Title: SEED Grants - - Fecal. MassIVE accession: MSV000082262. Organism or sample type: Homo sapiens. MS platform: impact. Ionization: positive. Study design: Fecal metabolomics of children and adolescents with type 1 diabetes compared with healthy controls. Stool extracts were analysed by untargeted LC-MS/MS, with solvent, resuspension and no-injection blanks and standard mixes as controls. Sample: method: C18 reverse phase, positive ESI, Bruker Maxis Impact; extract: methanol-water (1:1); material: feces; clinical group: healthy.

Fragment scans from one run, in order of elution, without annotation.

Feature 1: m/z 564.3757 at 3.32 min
High (30-100%): m/z 267.165 133.090
Mid (10-30%): m/z 323.156 89.063 319.117 321.142 293.149 177.120 268.168 337.114 103.042 307.161 515.172 561.174
Low (0-10%): m/z 301.105 547.349 301.142 249.119 275.136 371.131 319.166 287.126

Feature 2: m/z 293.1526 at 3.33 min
High (30-100%): m/z 215.031 197.019 291.130 179.009
Mid (10-30%): m/z 251.090 105.036 185.089 133.070 181.056 207.062 233.079 137.052 84.962 151.076 160.997 189.050 160.083 277.206 147.085 107.052
Low (0-10%): m/z 161.067 229.081

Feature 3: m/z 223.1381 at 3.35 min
High (30-100%): m/z 223.138
Mid (10-30%): m/z 105.038 203.066 174.989 215.031 151.074 185.055 162.037 81.072 197.017 109.105 177.097 133.107 177.048 119.088 145.022 127.079 221.080 115.010
Low (0-10%): m/z 109.069 176.987 121.106

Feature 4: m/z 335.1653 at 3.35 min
High (30-100%): m/z 335.165 209.135 313.152 161.071
Mid (10-30%): m/z 168.108 207.060 251.089 194.113 149.065 233.078 277.104 183.085 333.189 105.036 149.114 210.138 203.083 318.219 267.168 166.092 160.062 150.068

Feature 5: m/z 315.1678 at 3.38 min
High (30-100%): m/z 315.168 149.065 251.090 207.062 277.105 293.154 105.036 233.078
Mid (10-30%): m/z 163.034 161.071 196.092 181.049 189.051 271.141 174.079 183.084 225.072 150.069 218.107
Low (0-10%): m/z 145.022 227.112 205.097

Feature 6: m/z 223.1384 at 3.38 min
High (30-100%): m/z 223.137
Mid (10-30%): m/z 151.077 123.085 174.992 133.107 142.070 192.041 203.068 151.118 119.088 109.069 105.074 91.058 210.055 109.106 185.058 107.088
Low (0-10%): m/z 81.071 79.057 162.036 189.050 95.088

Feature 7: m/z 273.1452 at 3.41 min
High (30-100%): m/z 151.076 213.135 160.082 229.131 245.079
Mid (10-30%): m/z 142.069 171.086 203.067 227.151 185.054 263.091 227.066 159.087 187.079 221.077 198.111 239.151 119.041 214.139
Low (0-10%): m/z 189.051 229.081 197.103

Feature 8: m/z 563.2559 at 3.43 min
High (30-100%): m/z 319.118 301.107
Mid (10-30%): m/z 263.090 245.079 320.121
Low (0-10%): m/z 563.255 302.111 267.167 227.068 247.103 321.126 285.140 305.147 337.119

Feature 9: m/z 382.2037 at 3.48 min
High (30-100%): m/z 382.205 245.079 379.697
Mid (10-30%): m/z 248.149 263.090 380.197 365.207 379.195 227.070 195.108 267.131 207.063 277.109
Low (0-10%): m/z 305.168 357.683 249.152 89.063 251.087 349.203 347.181 167.076 211.100

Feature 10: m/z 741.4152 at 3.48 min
High (30-100%): m/z 741.415
Low (0-10%): m/z 555.265

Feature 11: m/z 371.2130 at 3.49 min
High (30-100%): m/z 369.239 245.080 351.229
Mid (10-30%): m/z 263.090 211.101 305.170 151.117 347.180 89.063 149.067 371.217 349.197 133.106 229.103 87.049 227.068 191.152 218.137
Low (0-10%): m/z 111.048 137.101 121.107 135.085

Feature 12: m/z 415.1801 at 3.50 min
High (30-100%): m/z 263.091 245.080 227.069
Low (0-10%): m/z 246.084 264.095 209.058 415.180 281.102 189.052 228.072 171.040 173.067

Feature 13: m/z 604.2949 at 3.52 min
High (30-100%): m/z 415.181 263.091
Mid (10-30%): m/z 245.080 416.184
Low (0-10%): m/z 227.068 264.095 433.191 417.185 281.102 246.083

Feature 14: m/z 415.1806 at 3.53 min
High (30-100%): m/z 263.092 245.080 227.069 165.062
Mid (10-30%): m/z 207.074 357.148 251.102 264.095
Low (0-10%): m/z 246.083 209.058 415.181 107.054 121.034 281.102 189.052 358.151 211.084 228.073 239.080 271.108 171.041 166.064

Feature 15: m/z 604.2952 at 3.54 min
High (30-100%): m/z 415.181 263.091 245.080
Mid (10-30%): m/z 416.185
Low (0-10%): m/z 227.069 264.095 281.102 433.191 307.165 417.187 246.083

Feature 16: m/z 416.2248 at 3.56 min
High (30-100%): m/z 165.062 207.074 357.149 251.102
Mid (10-30%): m/z 107.054 121.034 358.153 211.085 166.065
Low (0-10%): m/z 208.077 271.109 239.082 252.106 416.224 192.051 263.095 253.098 167.076 313.122 212.088 285.124 73.031

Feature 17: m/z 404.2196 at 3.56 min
High (30-100%): m/z 404.220
Mid (10-30%): m/z 401.712 107.055 401.212
Low (0-10%): m/z 402.211 268.106 89.062 391.215 251.087 163.083 263.094 105.038 225.052 133.090 375.216 379.704 305.171 99.047 161.070 347.183 389.213 181.058

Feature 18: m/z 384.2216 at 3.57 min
High (30-100%): m/z 384.222
Mid (10-30%): m/z 381.715 107.053 382.214
Low (0-10%): m/z 381.211 133.093 89.063 251.093 150.098 359.700 277.110 177.120 207.063 365.211 159.004 381.244 240.122 163.036 233.080 268.105 291.105 161.071

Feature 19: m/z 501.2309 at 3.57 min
High (30-100%): m/z 501.231
Mid (10-30%): m/z 268.108 107.053
Low (0-10%): m/z 291.103 159.004 177.015 185.055 355.137 498.272 309.114 259.103 225.053 498.773 108.058 133.070 498.222 269.112 498.725 499.276 223.049 499.220 417.194

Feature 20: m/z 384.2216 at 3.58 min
High (30-100%): m/z 384.222
Mid (10-30%): m/z 107.054 381.715 89.063 133.091 382.208
Low (0-10%): m/z 381.217 251.092 207.063 159.004 233.078 249.111 177.016 277.111 365.209 207.045 268.108 98.980 291.105 382.243 359.701 177.121

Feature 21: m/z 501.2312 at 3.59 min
High (30-100%): m/z 501.231
Mid (10-30%): m/z 107.054 268.108
Low (0-10%): m/z 185.055 291.104 177.016 159.003 355.137 309.114 225.053 259.104 498.274 108.057 498.725 269.111 498.228 267.065 207.042 133.070 178.073 499.276 499.218

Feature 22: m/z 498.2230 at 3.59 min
High (30-100%): m/z 107.054 268.109
Mid (10-30%): m/z 185.056 159.004 291.105 187.121 133.071 355.135 177.015 259.104 281.166
Low (0-10%): m/z 309.115 147.087 108.057 498.223 417.194 207.042 225.054 269.111 98.981 161.102 249.055

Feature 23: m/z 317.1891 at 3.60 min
High (30-100%): m/z 107.054 149.067
Mid (10-30%): m/z 133.071 105.038
Low (0-10%): m/z 147.087 187.120 211.085 108.057 145.071 161.105 150.070 249.111 105.074 121.071 159.087 134.075 131.054

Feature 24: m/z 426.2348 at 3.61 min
High (30-100%): m/z 426.235
Mid (10-30%): m/z 423.225 423.727
Low (0-10%): m/z 180.111 424.228 99.048 89.064 251.094 277.111 207.064 233.081 305.169 391.214 225.155 133.093 393.225 401.210 419.242 349.201 331.188 347.184 401.715

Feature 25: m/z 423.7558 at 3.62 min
High (30-100%): m/z 180.110 421.243 421.207
Mid (10-30%): m/z 133.091 251.091 401.214 391.212 277.109 181.113 349.199 207.065 233.083 393.226 347.182 177.118 225.156 183.086 89.063 99.049 401.713 161.074 422.204

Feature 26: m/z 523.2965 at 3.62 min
High (30-100%): m/z 523.297 520.287
Mid (10-30%): m/z 520.790 283.166 521.293
Low (0-10%): m/z 267.170 180.110 89.064 133.092 393.230 498.279 307.166 305.173 498.776 277.110 251.090 257.117 349.200 181.059 265.153 261.145 263.136

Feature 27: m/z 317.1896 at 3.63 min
High (30-100%): m/z 107.054 149.066 133.070 105.039
Mid (10-30%): m/z 105.074 150.070
Low (0-10%): m/z 134.075 108.056 176.127 95.062 163.119 169.073 98.981 204.113 121.069 147.087 111.050 107.089 247.097 257.118 161.104 265.087

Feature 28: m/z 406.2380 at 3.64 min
High (30-100%): m/z 406.238
Mid (10-30%): m/z 403.732 261.115 403.230 89.064
Low (0-10%): m/z 180.111 133.092 404.232 233.084 251.092 177.122 277.109 391.228 207.063 161.073 144.086 218.110 381.713 107.056 240.125 321.137 262.122

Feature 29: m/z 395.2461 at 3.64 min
High (30-100%): m/z 180.110 89.064 133.092 393.208 393.239 107.055 204.054 204.112
Mid (10-30%): m/z 160.121 124.088 177.120 272.143 149.068 144.083 247.077 262.167 267.100 105.040 233.087 215.034 197.027 137.068

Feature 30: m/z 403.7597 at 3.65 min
High (30-100%): m/z 261.116 233.085 277.110 89.064 381.215 133.092 207.065 251.095 105.039 215.034
Mid (10-30%): m/z 218.108 177.122 285.078 196.096 321.139 161.073 267.070 240.123 365.164 163.084 180.111 149.065

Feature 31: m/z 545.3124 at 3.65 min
High (30-100%): m/z 545.314 337.121 542.304 542.805 335.199
Mid (10-30%): m/z 543.308 233.089 338.124
Low (0-10%): m/z 336.204 520.290 543.808 283.165 349.201 89.064 393.227 261.143 333.182 133.092 337.181 437.259 234.092 333.146

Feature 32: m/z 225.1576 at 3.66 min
High (30-100%): m/z 105.039 149.067
Mid (10-30%): m/z 215.034 197.022 201.055 95.054
Low (0-10%): m/z 179.011 225.154 106.044 154.132 163.037 206.166 181.045 93.074 105.077 160.998 199.053 200.056 135.086 107.090 133.109 182.049

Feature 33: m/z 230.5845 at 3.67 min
High (30-100%): m/z 215.035 105.040 197.023 179.012
Mid (10-30%): m/z 149.068 161.000 95.054
Low (0-10%): m/z 216.037 163.037 77.043 106.043 198.027 181.048 145.025 150.071 117.007 119.007 180.016 100.996 162.004 137.020 219.029

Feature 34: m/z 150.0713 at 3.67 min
High (30-100%): m/z 105.040
Mid (10-30%): m/z 95.054 77.043
Low (0-10%): m/z 106.044 96.058

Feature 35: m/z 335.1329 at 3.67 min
High (30-100%): m/z 230.083 105.039 215.035 285.080 197.023 267.069
Mid (10-30%): m/z 179.012 163.037 149.068 207.065 181.048 161.000
Low (0-10%): m/z 145.025 225.077 249.057 106.043 286.084 216.038 268.072 233.046 231.085 198.027

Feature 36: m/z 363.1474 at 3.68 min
High (30-100%): m/z 220.145 105.039 107.055 331.063 215.035 285.080 265.089 267.069 197.023
Mid (10-30%): m/z 230.080 163.037 221.148 137.067 247.078 255.122 289.089 361.228 361.190 179.011 161.000 181.052 149.069

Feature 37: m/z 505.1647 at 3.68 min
High (30-100%): m/z 285.080 295.065 313.076 267.069 215.035 197.023
Mid (10-30%): m/z 179.011 286.084 249.057 296.069 314.080
Low (0-10%): m/z 268.072 161.000 181.058 233.091 293.151 233.046 216.038 149.069 297.068 198.027 287.084

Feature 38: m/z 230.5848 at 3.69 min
High (30-100%): m/z 215.035 105.040 197.023 179.012
Mid (10-30%): m/z 149.068 161.000 95.054
Low (0-10%): m/z 77.043 216.038 106.043 163.037 198.027 181.049 119.008 117.008 145.026 150.071 100.996 180.015 137.020 217.038 162.004

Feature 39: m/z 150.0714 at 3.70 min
High (30-100%): m/z 105.041
Mid (10-30%): m/z 95.054 77.043
Low (0-10%): m/z 106.044 150.072

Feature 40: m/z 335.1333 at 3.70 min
High (30-100%): m/z 230.083 105.039 215.035 285.081 197.023 267.069
Mid (10-30%): m/z 179.012 163.037 149.068 207.066 181.049 161.001
Low (0-10%): m/z 145.025 225.077 249.058 106.043 286.084 216.039 268.073 231.086 233.046 95.055

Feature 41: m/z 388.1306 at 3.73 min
High (30-100%): m/z 181.059 215.034 285.079 197.024 105.039 267.069 149.068 179.011 260.161
Mid (10-30%): m/z 282.099 161.001 230.151 153.062 259.158 137.068 163.038 261.169 182.063 286.085 230.081 172.142 386.267

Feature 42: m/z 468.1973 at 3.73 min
High (30-100%): m/z 363.147 282.117 105.039 267.103 285.079
Mid (10-30%): m/z 215.035 371.136 233.091 273.110 258.096 267.069 186.073 353.125 195.079 228.086 347.191 133.093 263.140 261.126 465.268 215.068 279.152

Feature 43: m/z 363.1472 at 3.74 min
High (30-100%): m/z 186.072 353.125 195.079 105.038 215.033 285.080 197.022 179.011 177.067 223.088 199.087 279.152 349.218 98.980 267.069 177.016 159.005
Mid (10-30%): m/z 361.188 211.087 361.228 163.038 149.067

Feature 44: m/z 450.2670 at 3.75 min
High (30-100%): m/z 450.268
Mid (10-30%): m/z 447.258 447.760
Low (0-10%): m/z 448.257 133.094 89.064 251.093 425.244 180.111 177.121 144.085 277.109 207.065 448.759 233.087 218.110 196.097 262.139 301.112 321.136 166.098 240.124

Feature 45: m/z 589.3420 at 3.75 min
High (30-100%): m/z 589.343 586.334
Mid (10-30%): m/z 586.836 587.338
Low (0-10%): m/z 133.093 89.064 393.231 437.258 587.838 564.319 217.117 349.201 481.287 261.144 305.169 177.122 564.823 277.113 181.059 525.316 251.095 565.313

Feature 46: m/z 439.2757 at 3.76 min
High (30-100%): m/z 233.091 437.273
Mid (10-30%): m/z 89.064 133.093 231.110 301.112 177.122
Low (0-10%): m/z 247.098 180.112 267.104 229.087 234.093 436.262 181.059 151.045 168.111 319.118 166.094 285.082 419.254 283.097 144.085

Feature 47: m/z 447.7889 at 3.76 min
High (30-100%): m/z 89.064 233.089 133.093 180.110 445.254 251.093 177.120 277.110 240.123 144.086 446.256 181.055 247.101 218.111 289.114 425.244 137.067
Mid (10-30%): m/z 262.137 166.099 207.065 234.093 303.146

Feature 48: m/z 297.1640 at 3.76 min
High (30-100%): m/z 247.099 215.034 197.023 229.087 179.011
Mid (10-30%): m/z 211.083 174.994 105.038 223.090 237.101 279.154 160.997 295.162 257.079 248.102 195.092 199.081 151.048 217.086 107.090 235.097 125.099

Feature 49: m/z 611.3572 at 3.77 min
High (30-100%): m/z 611.357 608.349
Mid (10-30%): m/z 608.849 609.351
Low (0-10%): m/z 609.853 89.065 133.093 393.230 437.255 586.335 349.201 305.174 481.287 261.145 586.838 217.117 177.122

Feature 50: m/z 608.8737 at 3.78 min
High (30-100%): m/z 133.093 89.064 437.257 393.230 349.203 305.172 481.286 586.338 261.145 177.121 217.117 586.838
Mid (10-30%): m/z 525.313 607.356 277.111 351.197 301.111 365.162 155.079 337.120 137.067 367.227

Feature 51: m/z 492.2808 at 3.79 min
High (30-100%): m/z 492.281 301.112
Mid (10-30%): m/z 489.275 319.123 283.167 133.092 283.099 267.134
Low (0-10%): m/z 89.064 233.090 490.278 180.113 329.167 177.123 412.342 251.173 181.059 247.099 281.152 265.154 144.085 267.170

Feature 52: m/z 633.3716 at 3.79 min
High (30-100%): m/z 633.371 630.363
Mid (10-30%): m/z 630.864 631.366
Low (0-10%): m/z 133.093 631.866 89.064 344.190 393.229 437.258 608.346 349.202 343.184 305.174 261.146 481.287 177.122 608.851 469.281 321.184 217.115 155.079

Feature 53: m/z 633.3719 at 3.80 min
High (30-100%): m/z 633.372 630.363
Mid (10-30%): m/z 630.864 631.367
Low (0-10%): m/z 344.191 631.868 133.092 89.064 343.184 393.229 261.145 608.349 349.203 437.260 481.289 305.173 469.285 177.122 608.851 323.166 335.202

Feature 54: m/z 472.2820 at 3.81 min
High (30-100%): m/z 472.283
Mid (10-30%): m/z 469.274 469.776
Low (0-10%): m/z 470.274 345.198 133.093 347.190 277.110 177.121 233.089 166.099 89.064 275.095 265.155 447.116 346.202 180.113 470.774 251.092 261.118 257.082 144.086

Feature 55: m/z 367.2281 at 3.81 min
High (30-100%): m/z 367.229 251.139
Mid (10-30%): m/z 365.213 349.217 365.158 293.153
Low (0-10%): m/z 309.184 215.035 252.142 291.172 233.127 247.098 265.156 197.023 167.079 209.083 229.088 221.080 321.033 350.215 149.067 249.159

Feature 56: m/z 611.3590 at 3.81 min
High (30-100%): m/z 611.358
Mid (10-30%): m/z 608.348 608.850 133.093 89.064 609.356
Low (0-10%): m/z 177.121 311.097 333.081 299.163 87.049 468.272 609.851 393.230 593.363 111.049 180.113 287.165 155.080 137.066 609.258 95.054

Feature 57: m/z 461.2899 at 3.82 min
High (30-100%): m/z 233.091
Mid (10-30%): m/z 459.278 180.112 89.065 234.096 249.160 215.034 149.067 133.092 399.096 459.225 263.096 261.118 275.095 385.071 399.187 285.079 237.122
Low (0-10%): m/z 259.101 251.175 153.100 156.088

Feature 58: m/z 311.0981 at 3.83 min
High (30-100%): m/z 156.086 156.020 108.050
Mid (10-30%): m/z 92.054 311.098 245.117 154.070
Low (0-10%): m/z 173.068 155.078 218.035 157.088 230.093 127.057 125.065 141.061 110.066 209.082 109.053 93.059 157.023 191.070

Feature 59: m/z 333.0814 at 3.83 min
High (30-100%): m/z 149.068 333.083 209.082 191.069 215.037 257.142 105.040
Mid (10-30%): m/z 331.228 173.060 251.100 247.099 137.067 331.171 197.023 233.096 150.070 250.952 229.086 285.128 267.170 179.012 317.188

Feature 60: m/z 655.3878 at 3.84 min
High (30-100%): m/z 655.387 652.378
Mid (10-30%): m/z 652.880
Low (0-10%): m/z 653.382 653.884 133.093 89.064 393.230 437.259 630.366 481.288 261.145 349.204 630.867 305.173 177.122

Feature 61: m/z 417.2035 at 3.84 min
High (30-100%): m/z 188.081 234.163 107.055 294.130 130.073 174.137
Mid (10-30%): m/z 295.182 277.108 293.167 351.233 146.068 189.084 259.100 234.104 295.130 415.241 391.116 168.110 181.059 233.090 108.059 207.044

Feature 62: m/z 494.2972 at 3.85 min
High (30-100%): m/z 494.297
Mid (10-30%): m/z 491.289
Low (0-10%): m/z 491.792 492.288 133.093 177.123 89.065 492.783 180.112 277.113 251.093 144.085 240.129 166.100 267.171 233.085 188.113 469.276 321.138 221.150 381.175 365.159

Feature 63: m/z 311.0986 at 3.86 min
High (30-100%): m/z 156.086 156.021 108.050
Mid (10-30%): m/z 92.055 311.098 245.117 154.070
Low (0-10%): m/z 173.068 155.078 218.036 157.089 230.092 127.058 141.061 110.066 125.066 109.053 209.082 157.024 93.060
